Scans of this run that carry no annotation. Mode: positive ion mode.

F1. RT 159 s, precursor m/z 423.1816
<peaks>
m/z 249.1098 intensidad 999
m/z 250.1131 intensidad 157
m/z 188.0776 intensidad 88
m/z 237.1086 intensidad 88
m/z 239.0924 intensidad 83
m/z 203.0654 intensidad 71
m/z 352.0962 intensidad 71
m/z 158.0686 intensidad 66
m/z 191.0723 intensidad 66
m/z 202.1748 intensidad 66
m/z 204.0832 intensidad 64
m/z 311.1040 intensidad 64
m/z 142.0815 intensidad 61
m/z 152.0656 intensidad 61
m/z 168.0734 intensidad 61
m/z 186.0654 intensidad 61
m/z 207.0695 intensidad 61
m/z 346.1303 intensidad 61
m/z 145.0641 intensidad 59
m/z 169.1370 intensidad 59
m/z 181.0447 intensidad 59
m/z 297.0433 intensidad 59
</peaks>

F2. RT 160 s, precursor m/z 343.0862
<peaks>
m/z 163.0737 intensidad 999
m/z 181.0478 intensidad 464
m/z 105.0317 intensidad 325
m/z 325.0897 intensidad 294
m/z 164.0779 intensidad 255
m/z 155.0659 intensidad 142
m/z 106.0368 intensidad 107
m/z 182.0511 intensidad 88
m/z 341.1941 intensidad 83
m/z 138.0294 intensidad 69
m/z 199.0586 intensidad 69
m/z 271.1365 intensidad 65
m/z 326.0925 intensidad 63
m/z 295.0591 intensidad 49
m/z 289.0048 intensidad 47
m/z 140.0518 intensidad 42
m/z 149.0940 intensidad 42
m/z 266.0860 intensidad 42
m/z 325.1239 intensidad 42
m/z 327.0985 intensidad 42
m/z 341.1599 intensidad 42
m/z 337.1244 intensidad 40
</peaks>

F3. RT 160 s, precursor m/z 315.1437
<peaks>
m/z 149.0580 intensidad 999
m/z 105.0321 intensidad 243
m/z 150.0638 intensidad 173
m/z 120.0790 intensidad 153
m/z 177.0887 intensidad 153
m/z 279.1367 intensidad 139
m/z 253.1230 intensidad 106
m/z 201.1219 intensidad 97
m/z 151.0378 intensidad 86
m/z 106.0316 intensidad 81
m/z 137.0922 intensidad 79
m/z 181.0526 intensidad 76
m/z 151.0790 intensidad 72
m/z 182.0706 intensidad 67
m/z 209.1142 intensidad 67
m/z 280.1419 intensidad 65
m/z 133.0593 intensidad 62
m/z 169.0490 intensidad 60
m/z 221.0975 intensidad 60
m/z 313.3134 intensidad 60
m/z 161.0927 intensidad 55
m/z 205.0545 intensidad 55
</peaks>

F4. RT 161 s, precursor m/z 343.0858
<peaks>
m/z 163.0737 intensidad 999
m/z 105.0312 intensidad 227
m/z 181.0485 intensidad 222
m/z 325.0869 intensidad 72
m/z 164.0767 intensidad 63
m/z 341.1890 intensidad 42
m/z 182.0570 intensidad 39
m/z 106.0380 intensidad 33
m/z 153.0502 intensidad 33
m/z 97.0273 intensidad 29
m/z 199.1267 intensidad 26
m/z 323.1945 intensidad 26
m/z 256.0351 intensidad 24
m/z 301.0554 intensidad 22
</peaks>

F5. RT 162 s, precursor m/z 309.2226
<peaks>
m/z 125.1068 intensidad 999
m/z 209.1500 intensidad 904
m/z 184.1548 intensidad 632
m/z 300.7236 intensidad 579
m/z 167.1259 intensidad 479
m/z 100.1096 intensidad 372
m/z 307.1487 intensidad 367
m/z 251.1704 intensidad 325
m/z 301.7242 intensidad 284
m/z 142.1320 intensidad 278
m/z 205.1667 intensidad 272
m/z 233.1505 intensidad 248
m/z 301.2264 intensidad 231
m/z 226.1776 intensidad 195
m/z 225.9335 intensidad 183
m/z 279.8947 intensidad 183
m/z 167.1019 intensidad 177
m/z 185.1563 intensidad 177
m/z 210.1506 intensidad 171
m/z 292.2094 intensidad 171
m/z 110.9760 intensidad 165
m/z 252.1750 intensidad 165
</peaks>

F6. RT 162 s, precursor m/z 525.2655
<peaks>
m/z 219.0964 intensidad 999
m/z 181.0468 intensidad 785
m/z 266.0504 intensidad 485
m/z 365.1348 intensidad 485
m/z 505.3194 intensidad 442
m/z 367.1843 intensidad 428
m/z 337.1001 intensidad 371
m/z 281.1348 intensidad 357
m/z 349.0103 intensidad 357
m/z 177.1045 intensidad 342
m/z 241.0979 intensidad 342
m/z 309.2307 intensidad 342
m/z 389.1500 intensidad 342
m/z 429.0945 intensidad 342
m/z 265.1367 intensidad 328
m/z 326.1161 intensidad 328
m/z 331.1310 intensidad 328
m/z 137.0518 intensidad 314
m/z 156.1054 intensidad 314
m/z 177.1627 intensidad 314
m/z 203.0977 intensidad 314
m/z 215.0963 intensidad 314
</peaks>

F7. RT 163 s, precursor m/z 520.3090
<peaks>
m/z 503.3049 intensidad 999
m/z 177.1109 intensidad 187
m/z 133.0863 intensidad 181
m/z 504.3046 intensidad 154
m/z 337.1029 intensidad 148
m/z 365.1298 intensidad 145
m/z 283.1522 intensidad 140
m/z 307.1481 intensidad 112
m/z 472.2380 intensidad 109
m/z 261.1152 intensidad 106
m/z 281.1355 intensidad 98
m/z 459.2667 intensidad 95
m/z 219.0999 intensidad 92
m/z 239.0843 intensidad 89
m/z 284.1660 intensidad 81
m/z 214.1235 intensidad 78
m/z 117.0896 intensidad 75
m/z 327.2057 intensidad 75
m/z 365.0920 intensidad 75
m/z 239.1393 intensidad 73
m/z 404.1084 intensidad 73
m/z 310.1334 intensidad 70
</peaks>

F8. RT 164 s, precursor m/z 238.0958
<peaks>
m/z 120.0793 intensidad 999
m/z 192.1009 intensidad 877
m/z 163.0714 intensidad 220
m/z 103.0538 intensidad 210
m/z 166.0832 intensidad 208
m/z 105.0321 intensidad 113
m/z 121.0832 intensidad 113
m/z 193.1072 intensidad 87
m/z 219.0973 intensidad 84
m/z 221.0356 intensidad 73
m/z 221.1539 intensidad 63
m/z 236.1657 intensidad 53
m/z 104.0522 intensidad 44
m/z 147.0861 intensidad 44
m/z 131.0490 intensidad 42
m/z 201.1729 intensidad 42
m/z 222.0477 intensidad 42
m/z 116.0615 intensidad 40
m/z 159.0905 intensidad 40
m/z 205.1174 intensidad 40
m/z 207.1011 intensidad 40
m/z 93.0742 intensidad 37
</peaks>

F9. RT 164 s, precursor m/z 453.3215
<peaks>
m/z 100.1109 intensidad 999
m/z 151.0362 intensidad 974
m/z 435.3327 intensidad 863
m/z 121.0663 intensidad 395
m/z 182.1500 intensidad 395
m/z 98.0965 intensidad 358
m/z 100.0377 intensidad 333
m/z 305.1262 intensidad 333
m/z 347.1461 intensidad 333
m/z 237.0832 intensidad 321
m/z 181.0488 intensidad 308
m/z 183.0298 intensidad 308
m/z 208.1037 intensidad 308
m/z 227.1426 intensidad 308
m/z 229.1215 intensidad 308
m/z 139.0801 intensidad 296
m/z 189.0590 intensidad 296
m/z 199.0720 intensidad 296
m/z 258.0052 intensidad 296
m/z 283.0804 intensidad 296
m/z 305.1018 intensidad 296
m/z 308.0504 intensidad 296
</peaks>

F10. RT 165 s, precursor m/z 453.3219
<peaks>
m/z 100.1126 intensidad 999
m/z 182.1514 intensidad 797
m/z 435.3325 intensidad 747
m/z 147.0457 intensidad 434
m/z 169.0455 intensidad 434
m/z 151.0428 intensidad 424
m/z 347.1444 intensidad 414
m/z 436.1494 intensidad 384
m/z 309.1015 intensidad 323
m/z 331.1225 intensidad 323
m/z 410.1136 intensidad 323
m/z 421.1879 intensidad 323
m/z 435.2635 intensidad 323
m/z 304.1094 intensidad 303
m/z 121.0313 intensidad 293
m/z 436.3414 intensidad 282
m/z 270.1359 intensidad 272
m/z 371.0500 intensidad 272
m/z 107.0527 intensidad 262
m/z 375.2669 intensidad 262
m/z 177.0702 intensidad 252
m/z 194.0797 intensidad 252
</peaks>

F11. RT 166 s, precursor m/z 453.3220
<peaks>
m/z 435.3312 intensidad 999
m/z 182.1539 intensidad 889
m/z 347.1481 intensidad 780
m/z 100.1100 intensidad 739
m/z 451.1908 intensidad 506
m/z 151.0408 intensidad 410
m/z 168.0913 intensidad 369
m/z 195.0279 intensidad 369
m/z 254.0665 intensidad 369
m/z 424.1338 intensidad 369
m/z 111.0386 intensidad 356
m/z 436.3625 intensidad 356
m/z 183.1894 intensidad 342
m/z 271.0776 intensidad 342
m/z 100.0774 intensidad 328
m/z 209.1143 intensidad 328
m/z 303.0595 intensidad 328
m/z 407.1273 intensidad 328
m/z 123.0981 intensidad 315
m/z 194.1155 intensidad 315
m/z 249.0842 intensidad 315
m/z 317.1009 intensidad 315
</peaks>

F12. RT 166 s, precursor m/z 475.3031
<peaks>
m/z 181.0503 intensidad 999
m/z 457.3105 intensidad 785
m/z 233.1473 intensidad 690
m/z 279.1467 intensidad 666
m/z 416.6577 intensidad 666
m/z 347.1110 intensidad 618
m/z 197.0823 intensidad 595
m/z 241.1533 intensidad 595
m/z 243.1643 intensidad 595
m/z 473.1986 intensidad 595
m/z 148.0506 intensidad 571
m/z 195.0640 intensidad 571
m/z 250.0013 intensidad 571
m/z 183.1022 intensidad 547
m/z 250.1396 intensidad 547
m/z 418.8073 intensidad 547
m/z 225.0882 intensidad 523
m/z 459.4719 intensidad 523
m/z 121.0224 intensidad 500
m/z 182.1537 intensidad 500
m/z 234.0650 intensidad 500
m/z 292.6870 intensidad 500
</peaks>

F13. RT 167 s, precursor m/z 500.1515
<peaks>
m/z 181.0484 intensidad 999
m/z 343.1016 intensidad 327
m/z 199.0584 intensidad 259
m/z 182.0534 intensidad 219
m/z 344.1028 intensidad 120
m/z 325.0883 intensidad 118
m/z 140.0447 intensidad 86
m/z 326.0832 intensidad 72
m/z 453.3437 intensidad 70
m/z 231.0151 intensidad 63
m/z 151.0342 intensidad 61
m/z 209.1562 intensidad 59
m/z 108.0237 intensidad 55
m/z 119.0837 intensidad 55
m/z 239.1199 intensidad 55
m/z 153.0559 intensidad 53
m/z 392.0969 intensidad 53
m/z 223.1182 intensidad 51
m/z 377.1909 intensidad 51
m/z 105.0339 intensidad 48
m/z 125.0558 intensidad 48
m/z 133.1022 intensidad 48
</peaks>

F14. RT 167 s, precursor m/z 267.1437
<peaks>
m/z 249.1102 intensidad 999
m/z 265.1384 intensidad 241
m/z 250.1146 intensidad 81
m/z 129.0701 intensidad 68
m/z 204.0744 intensidad 65
m/z 207.1333 intensidad 63
m/z 231.1405 intensidad 63
m/z 123.1171 intensidad 61
m/z 116.0603 intensidad 59
m/z 115.0538 intensidad 55
m/z 237.0187 intensidad 55
m/z 189.0863 intensidad 52
m/z 151.0359 intensidad 50
m/z 167.1056 intensidad 50
m/z 181.0480 intensidad 50
m/z 187.0772 intensidad 46
m/z 207.1059 intensidad 44
m/z 189.1301 intensidad 41
m/z 231.1011 intensidad 41
m/z 157.0601 intensidad 40
m/z 188.0755 intensidad 40
m/z 219.0819 intensidad 39
</peaks>

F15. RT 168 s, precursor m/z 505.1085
<peaks>
m/z 209.1523 intensidad 999
m/z 267.1501 intensidad 931
m/z 181.0488 intensidad 575
m/z 211.1633 intensidad 547
m/z 133.0986 intensidad 520
m/z 502.1184 intensidad 520
m/z 125.0981 intensidad 383
m/z 467.1707 intensidad 383
m/z 432.1121 intensidad 370
m/z 457.1991 intensidad 370
m/z 149.0625 intensidad 356
m/z 133.0456 intensidad 342
m/z 392.1285 intensidad 342
m/z 420.1430 intensidad 342
m/z 103.0174 intensidad 329
m/z 503.1323 intensidad 329
m/z 165.0508 intensidad 315
m/z 333.1891 intensidad 315
m/z 399.1080 intensidad 315
m/z 134.1002 intensidad 301
m/z 189.0140 intensidad 301
m/z 192.1483 intensidad 301
</peaks>

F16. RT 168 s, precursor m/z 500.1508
<peaks>
m/z 181.0477 intensidad 999
m/z 343.1009 intensidad 265
m/z 199.0571 intensidad 127
m/z 337.1046 intensidad 126
m/z 325.0871 intensidad 112
m/z 140.0434 intensidad 105
m/z 261.1031 intensidad 97
m/z 153.0517 intensidad 90
m/z 138.0304 intensidad 76
m/z 182.0527 intensidad 76
m/z 191.1461 intensidad 75
m/z 209.1493 intensidad 66
m/z 215.0992 intensidad 63
m/z 344.1023 intensidad 56
m/z 347.1074 intensidad 49
m/z 316.1776 intensidad 48
m/z 173.0847 intensidad 46
m/z 218.9948 intensidad 44
m/z 402.0845 intensidad 44
m/z 147.1173 intensidad 42
m/z 352.1296 intensidad 42
m/z 109.0282 intensidad 41
</peaks>

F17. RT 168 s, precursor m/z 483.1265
<peaks>
m/z 181.0479 intensidad 999
m/z 343.0987 intensidad 200
m/z 199.0582 intensidad 140
m/z 325.0880 intensidad 127
m/z 182.0507 intensidad 102
m/z 326.0868 intensidad 79
m/z 261.1110 intensidad 73
m/z 200.0612 intensidad 67
m/z 314.0930 intensidad 67
m/z 123.0430 intensidad 63
m/z 331.0731 intensidad 60
m/z 348.0897 intensidad 60
m/z 151.0354 intensidad 58
m/z 184.0558 intensidad 56
m/z 195.0307 intensidad 56
m/z 295.1240 intensidad 56
m/z 219.0860 intensidad 54
m/z 105.0299 intensidad 52
m/z 137.0581 intensidad 52
m/z 335.1044 intensidad 52
m/z 469.1939 intensidad 52
m/z 103.0426 intensidad 50
</peaks>

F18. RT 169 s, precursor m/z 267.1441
<peaks>
m/z 249.1107 intensidad 999
m/z 250.1157 intensidad 221
m/z 115.0518 intensidad 197
m/z 116.0615 intensidad 197
m/z 159.0773 intensidad 172
m/z 265.1365 intensidad 154
m/z 187.0706 intensidad 141
m/z 189.0893 intensidad 135
m/z 141.0702 intensidad 126
m/z 219.1010 intensidad 114
m/z 231.1362 intensidad 114
m/z 129.0680 intensidad 108
m/z 161.0567 intensidad 108
m/z 265.1035 intensidad 108
m/z 189.0551 intensidad 86
m/z 228.0514 intensidad 83
m/z 103.0528 intensidad 80
m/z 265.2549 intensidad 80
m/z 105.0707 intensidad 77
m/z 143.0459 intensidad 77
m/z 233.1524 intensidad 77
m/z 160.0901 intensidad 74
</peaks>

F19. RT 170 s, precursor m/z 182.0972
<peaks>
m/z 163.1318 intensidad 999
m/z 107.0676 intensidad 96
m/z 164.1349 intensidad 94
m/z 101.0968 intensidad 29
</peaks>

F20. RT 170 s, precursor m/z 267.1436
<peaks>
m/z 249.1102 intensidad 999
m/z 219.0981 intensidad 338
m/z 249.1491 intensidad 331
m/z 247.0859 intensidad 274
m/z 250.1303 intensidad 204
m/z 93.0723 intensidad 190
m/z 131.0352 intensidad 190
m/z 165.0891 intensidad 190
m/z 121.0990 intensidad 183
m/z 167.0723 intensidad 183
m/z 195.0947 intensidad 183
m/z 149.0947 intensidad 176
m/z 180.1256 intensidad 176
m/z 112.1139 intensidad 169
m/z 179.1397 intensidad 169
m/z 182.1059 intensidad 169
m/z 210.1449 intensidad 169
m/z 139.0373 intensidad 162
m/z 141.0583 intensidad 162
m/z 157.0632 intensidad 162
m/z 173.0978 intensidad 162
m/z 265.0979 intensidad 162
</peaks>

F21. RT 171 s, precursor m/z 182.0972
<peaks>
m/z 163.1313 intensidad 999
m/z 164.1358 intensidad 109
m/z 107.0685 intensidad 88
m/z 101.0930 intensidad 28
m/z 108.0709 intensidad 27
m/z 180.1591 intensidad 25
m/z 169.0930 intensidad 22
m/z 160.0716 intensidad 21
</peaks>

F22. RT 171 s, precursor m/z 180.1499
<peaks>
m/z 163.1320 intensidad 999
m/z 107.0695 intensidad 490
m/z 154.0732 intensidad 267
m/z 147.0407 intensidad 225
m/z 145.0130 intensidad 182
m/z 101.0963 intensidad 161
m/z 161.0555 intensidad 126
m/z 175.0590 intensidad 111
m/z 134.9742 intensidad 96
m/z 141.9554 intensidad 88
m/z 163.0277 intensidad 76
m/z 110.0519 intensidad 71
m/z 133.0685 intensidad 68
m/z 128.9407 intensidad 66
m/z 160.0724 intensidad 66
m/z 164.1382 intensidad 66
m/z 118.0446 intensidad 63
m/z 123.0805 intensidad 63
m/z 126.0449 intensidad 63
m/z 159.0653 intensidad 63
m/z 113.9655 intensidad 61
m/z 147.0642 intensidad 61
</peaks>

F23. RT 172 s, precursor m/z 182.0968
<peaks>
m/z 163.1315 intensidad 999
m/z 107.0687 intensidad 100
m/z 164.1348 intensidad 95
</peaks>

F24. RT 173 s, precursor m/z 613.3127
<peaks>
m/z 267.1559 intensidad 999
m/z 418.1525 intensidad 474
m/z 134.0910 intensidad 350
m/z 555.2109 intensidad 350
m/z 366.1422 intensidad 337
m/z 268.1575 intensidad 325
m/z 305.1606 intensidad 312
m/z 453.1017 intensidad 312
m/z 195.1084 intensidad 300
m/z 207.1229 intensidad 287
m/z 229.0461 intensidad 287
m/z 266.1444 intensidad 287
m/z 353.1899 intensidad 287
m/z 95.0466 intensidad 275
m/z 145.0531 intensidad 275
m/z 275.1188 intensidad 275
m/z 453.6605 intensidad 275
m/z 494.7060 intensidad 275
m/z 611.4085 intensidad 275
m/z 122.0306 intensidad 262
m/z 149.0940 intensidad 262
m/z 221.0886 intensidad 262
</peaks>

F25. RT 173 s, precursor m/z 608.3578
<peaks>
m/z 267.1557 intensidad 999
m/z 268.1551 intensidad 230
m/z 591.3592 intensidad 190
m/z 365.1349 intensidad 150
m/z 266.1314 intensidad 77
m/z 592.3630 intensidad 69
m/z 202.1326 intensidad 59
m/z 161.1129 intensidad 58
m/z 330.1621 intensidad 56
m/z 431.2097 intensidad 52
m/z 581.3234 intensidad 52
m/z 245.1463 intensidad 50
m/z 267.2093 intensidad 50
m/z 197.1326 intensidad 48
m/z 282.1376 intensidad 48
m/z 404.0630 intensidad 48
m/z 583.1511 intensidad 48
m/z 314.6839 intensidad 46
m/z 343.1185 intensidad 46
m/z 131.0352 intensidad 44
m/z 169.1395 intensidad 44
m/z 201.1051 intensidad 44
</peaks>

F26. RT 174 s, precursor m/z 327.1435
<peaks>
m/z 137.0577 intensidad 999
m/z 163.0733 intensidad 955
m/z 295.1296 intensidad 439
m/z 163.1316 intensidad 406
m/z 133.0630 intensidad 347
m/z 285.2758 intensidad 276
m/z 107.0704 intensidad 234
m/z 189.0913 intensidad 181
m/z 301.1307 intensidad 169
m/z 220.0925 intensidad 166
m/z 237.0858 intensidad 154
m/z 138.0645 intensidad 130
m/z 122.0343 intensidad 127
m/z 325.1967 intensidad 127
m/z 296.1425 intensidad 122
m/z 181.0445 intensidad 119
m/z 121.0619 intensidad 116
m/z 151.0745 intensidad 116
m/z 125.0947 intensidad 113
m/z 185.1149 intensidad 113
m/z 135.0764 intensidad 107
m/z 164.0759 intensidad 107
</peaks>

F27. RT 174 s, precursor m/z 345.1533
<peaks>
m/z 163.0740 intensidad 999
m/z 185.1135 intensidad 828
m/z 137.0582 intensidad 301
m/z 105.0321 intensidad 272
m/z 164.0774 intensidad 153
m/z 163.1314 intensidad 116
m/z 327.1563 intensidad 58
m/z 133.0646 intensidad 57
m/z 295.1310 intensidad 53
m/z 151.0718 intensidad 49
m/z 135.1152 intensidad 47
m/z 131.0580 intensidad 44
m/z 143.0868 intensidad 44
m/z 281.0834 intensidad 43
m/z 176.0715 intensidad 41
m/z 197.1159 intensidad 41
m/z 265.0785 intensidad 41
m/z 282.0910 intensidad 41
m/z 164.1340 intensidad 40
m/z 182.0546 intensidad 40
m/z 91.0540 intensidad 38
m/z 113.0632 intensidad 38
</peaks>

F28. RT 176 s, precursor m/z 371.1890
<peaks>
m/z 209.1518 intensidad 999
m/z 133.0998 intensidad 809
m/z 191.1403 intensidad 566
m/z 137.0930 intensidad 310
m/z 210.1544 intensidad 190
m/z 369.2219 intensidad 180
m/z 107.0841 intensidad 127
m/z 145.0460 intensidad 123
m/z 237.1444 intensidad 120
m/z 173.1328 intensidad 117
m/z 271.1694 intensidad 100
m/z 211.1655 intensidad 97
m/z 327.1202 intensidad 90
m/z 119.0851 intensidad 87
m/z 135.0837 intensidad 87
m/z 193.1611 intensidad 87
m/z 251.0702 intensidad 87
m/z 297.1392 intensidad 87
m/z 105.0625 intensidad 83
m/z 172.1183 intensidad 83
m/z 250.1554 intensidad 83
m/z 265.0720 intensidad 83
</peaks>

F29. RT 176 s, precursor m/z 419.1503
<peaks>
m/z 205.0846 intensidad 999
m/z 235.0952 intensidad 339
m/z 265.1032 intensidad 334
m/z 145.0622 intensidad 318
m/z 167.0685 intensidad 297
m/z 330.1082 intensidad 278
m/z 401.1604 intensidad 278
m/z 383.1474 intensidad 271
m/z 190.0588 intensidad 248
m/z 217.0837 intensidad 241
m/z 173.0589 intensidad 213
m/z 115.0522 intensidad 165
m/z 247.0951 intensidad 165
m/z 128.0601 intensidad 148
m/z 236.0954 intensidad 146
m/z 206.0866 intensidad 141
m/z 107.0465 intensidad 139
m/z 129.0672 intensidad 139
m/z 156.0535 intensidad 125
m/z 315.0844 intensidad 116
m/z 266.1105 intensidad 111
m/z 384.1514 intensidad 109
</peaks>

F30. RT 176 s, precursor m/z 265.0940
<peaks>
m/z 227.1259 intensidad 999
m/z 245.1368 intensidad 819
m/z 205.0834 intensidad 781
m/z 171.0999 intensidad 735
m/z 173.0584 intensidad 494
m/z 209.1174 intensidad 475
m/z 125.0946 intensidad 337
m/z 190.0598 intensidad 268
m/z 217.0854 intensidad 253
m/z 235.0921 intensidad 222
m/z 229.1303 intensidad 214
m/z 246.1429 intensidad 210
m/z 191.1043 intensidad 199
m/z 207.1409 intensidad 199
m/z 203.0677 intensidad 180
m/z 189.1089 intensidad 176
m/z 147.0406 intensidad 172
m/z 117.0681 intensidad 157
m/z 115.0524 intensidad 142
m/z 191.0626 intensidad 142
m/z 249.1062 intensidad 138
m/z 210.1550 intensidad 130
</peaks>

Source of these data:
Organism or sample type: Homo sapiens
Acquired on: maXis
Preparation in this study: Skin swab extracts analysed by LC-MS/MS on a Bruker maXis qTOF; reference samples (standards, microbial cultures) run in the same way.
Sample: material: skin swab
Project: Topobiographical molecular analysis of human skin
